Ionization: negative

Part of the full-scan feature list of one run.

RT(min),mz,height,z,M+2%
6.39,932.135,2.4e2,-,-
6.39,884.159,2.1e2,1,-
6.39,991.060,1.9e2,1,-
6.39,929.128,1.8e2,1,69
6.39,235.053,1.5e2,-,-
6.39,990.060,1.3e2,-,-
6.39,989.049,1.1e2,-,-
6.39,825.214,1.1e2,1,45
6.39,997.078,1.0e2,-,-
6.39,888.163,9.9e1,-,-
6.39,915.125,9.4e1,1,-
6.39,988.051,9.2e1,-,-
6.39,851.187,8.6e1,1,-
6.39,914.119,8.5e1,-,-
6.39,461.133,8.2e1,-,-
6.39,1579.495,8.2e1,1,-
6.39,987.052,8.0e1,-,-
6.39,889.154,7.7e1,-,-
6.39,985.051,7.2e1,1,-
6.39,1004.092,6.9e1,-,-
6.39,843.166,6.9e1,1,-
6.39,1060.006,6.9e1,1,-
6.39,918.124,6.7e1,-,-
6.39,998.096,5.7e1,-,-
6.39,881.142,5.6e1,-,-
6.39,815.141,5.1e1,-,-
6.39,1132.959,4.2e1,-,-
6.39,1039.081,4.2e1,-,-
6.39,883.143,4.1e1,-,-
6.39,1142.992,4.0e1,-,-
6.41,789.235,7.0e2,-,-
6.41,193.044,7.5e1,-,-
6.41,593.132,6.4e1,1,-
6.41,1134.957,5.7e1,1,-
6.41,911.121,4.9e1,1,110
6.41,1056.023,4.4e1,-,-
6.41,1140.977,4.2e1,-,-
6.43,521.152,8.1e1,-,-
6.48,303.777,4.2e1,-,-
6.51,158.887,9.3e1,-,-
6.53,789.237,9.3e2,1,18
6.53,433.043,6.9e1,-,-
6.55,306.773,6.6e1,-,-
6.58,307.772,4.4e1,-,-
6.70,300.783,4.3e1,-,-
6.73,789.236,2.2e2,1,-
6.73,551.163,1.1e2,-,-
6.75,845.155,7.8e1,1,-
6.75,389.111,5.0e1,-,-
6.75,847.168,4.4e1,-,-
6.77,308.774,5.8e1,-,-
6.82,160.886,1.3e2,-,-
7.06,300.783,4.9e1,-,-
7.13,310.775,4.1e1,-,-
7.18,305.774,5.0e1,-,-
7.21,146.894,4.9e1,-,-
7.23,307.775,4.7e1,-,-
7.24,521.248,8.2e1,-,-
7.26,306.778,6.2e1,-,-
7.26,308.770,5.1e1,-,-
7.30,360.713,4.1e1,-,-
7.35,302.777,6.6e1,-,-
7.35,303.774,4.6e1,-,-
7.50,307.772,5.0e1,-,-
7.52,300.781,4.0e1,-,-
7.62,305.774,5.3e1,-,-
7.70,592.306,1.3e2,-,-
7.77,308.774,5.8e1,-,-
7.79,161.888,9.4e1,-,-
7.99,144.891,4.5e1,-,-
7.99,571.259,4.2e1,-,-
8.04,307.774,4.2e1,-,-
8.08,304.776,7.0e1,-,-
8.09,302.776,5.7e1,-,-
8.13,146.895,5.2e1,-,-
8.18,305.778,4.4e1,-,-
8.21,613.271,1.4e2,1,-
8.21,306.775,6.0e1,-,-
8.25,305.774,5.2e1,-,-
8.37,307.779,4.1e1,-,-
8.72,308.775,4.8e1,-,-
8.76,306.774,4.9e1,-,-
9.01,306.774,4.8e1,-,-
9.01,302.778,4.8e1,-,-
9.05,634.998,8.8e1,-,-
9.05,530.066,6.0e1,-,-
9.05,782.910,4.8e1,-,-
9.05,531.054,4.3e1,-,-
9.05,632.978,4.3e1,-,-
9.05,526.076,4.3e1,-,-
9.06,636.995,7.6e1,1,-
9.10,306.779,4.4e1,-,-
9.27,202.888,4.5e1,-,-
9.51,146.893,5.6e1,-,-
9.54,200.887,4.3e1,-,-
9.78,306.775,4.4e1,-,-
9.80,200.885,5.1e1,-,-
9.85,146.895,5.2e1,-,-
10.15,304.774,4.0e1,-,-
10.22,200.886,4.7e1,-,-
10.63,115.917,4.3e1,-,-
10.66,146.891,3.9e1,-,-
10.76,161.888,7.3e1,-,-
11.04,146.895,4.1e1,-,-
11.36,100.963,2.1e2,-,-
11.41,164.887,8.3e1,-,-
11.48,161.887,6.7e1,-,-
11.72,265.138,1.0e2,1,-
11.89,202.886,4.3e1,-,-
12.65,156.889,5.9e1,-,-
12.91,485.268,1.2e2,1,-
13.32,309.167,5.8e1,-,-
13.40,159.888,4.5e1,-,-
13.57,159.889,4.1e1,-,-
13.66,200.886,1.1e2,-,-
13.67,156.892,4.4e1,-,-
13.93,164.889,4.3e1,-,-
14.22,164.885,4.6e1,-,-
14.64,353.187,4.3e1,-,-
14.90,198.890,4.6e1,-,-
14.91,180.933,6.9e1,-,-
14.95,178.938,4.3e1,-,-
14.98,160.928,6.0e1,-,-
15.02,242.857,4.0e1,-,-
15.08,156.892,4.2e1,-,-
15.12,164.888,4.6e1,-,-
15.13,159.889,6.0e1,-,-
15.15,238.861,4.6e1,-,-
15.20,240.860,5.6e1,-,-
15.24,325.178,4.6e1,-,-
15.27,160.887,6.6e1,-,-
15.29,116.922,2.9e2,-,-
15.29,159.887,6.5e1,-,-
15.32,713.156,5.5e1,-,-
15.32,238.861,4.5e1,-,-
15.36,158.887,4.6e1,-,-
15.39,240.863,4.3e1,-,-
15.44,156.889,4.5e1,-,-
15.46,161.888,5.0e1,-,-
15.49,325.174,4.6e1,-,-
15.65,713.160,5.9e1,-,-
15.65,325.176,4.8e1,1,-
15.76,160.889,5.1e1,-,-
15.78,159.890,4.1e1,-,-
16.05,925.193,4.9e1,-,-
16.09,134.891,5.0e1,-,-
16.16,117.922,7.4e1,-,-
16.17,926.206,4.0e1,-,-
16.21,101.930,5.9e1,-,-
16.24,100.929,2.6e2,-,-
16.27,115.914,4.3e2,-,-
16.31,234.813,4.3e1,-,-
16.34,200.851,1.4e2,-,-
16.51,199.845,6.5e1,-,-
16.51,113.922,4.8e1,-,-
16.73,713.153,4.7e1,-,-
16.73,182.981,3.9e1,-,-
16.95,182.984,4.7e1,-,-
16.99,182.982,5.1e1,-,-
17.01,452.397,4.6e1,-,-
17.09,713.160,6.6e1,-,-
17.11,293.169,1.3e2,1,-
17.19,199.843,4.3e1,-,-
17.26,925.201,7.9e1,-,-
17.53,713.164,6.8e1,-,-
17.53,926.206,5.9e1,-,-
17.60,485.268,4.8e1,-,-
17.60,691.521,4.2e1,-,-
17.63,169.870,5.2e1,-,-
17.63,167.875,4.3e1,-,-
17.65,167.871,4.5e1,-,-
17.70,316.937,1.2e2,-,-
17.70,452.909,7.5e1,-,-
17.70,384.923,6.9e1,-,-
17.70,588.879,5.5e1,-,-
17.70,180.967,4.6e1,-,-
17.74,112.981,2.5e2,-,-
17.74,248.952,1.3e2,-,-
17.74,158.905,7.7e1,-,-
17.74,604.851,4.1e1,-,-
17.75,805.600,3.9e1,-,-
17.82,759.559,9.3e1,-,-
17.86,122.965,7.9e1,-,-
17.92,307.843,5.7e1,-,-
17.94,190.921,8.6e1,-,-
17.94,525.669,6.1e1,-,-
17.94,715.542,4.8e1,-,-
17.94,741.465,4.2e1,-,-
17.96,146.893,6.4e1,-,-
17.96,144.891,4.6e1,-,-
17.96,143.893,4.1e1,-,-
17.96,187.883,4.0e1,-,-
17.98,667.532,6.5e1,-,-
17.98,402.698,5.6e1,-,-
17.98,188.880,4.6e1,-,-
17.99,164.887,1.5e2,-,-
17.99,361.706,9.3e1,-,-
17.99,404.695,6.0e1,-,-
17.99,406.698,5.3e1,-,-
17.99,563.607,5.1e1,-,-
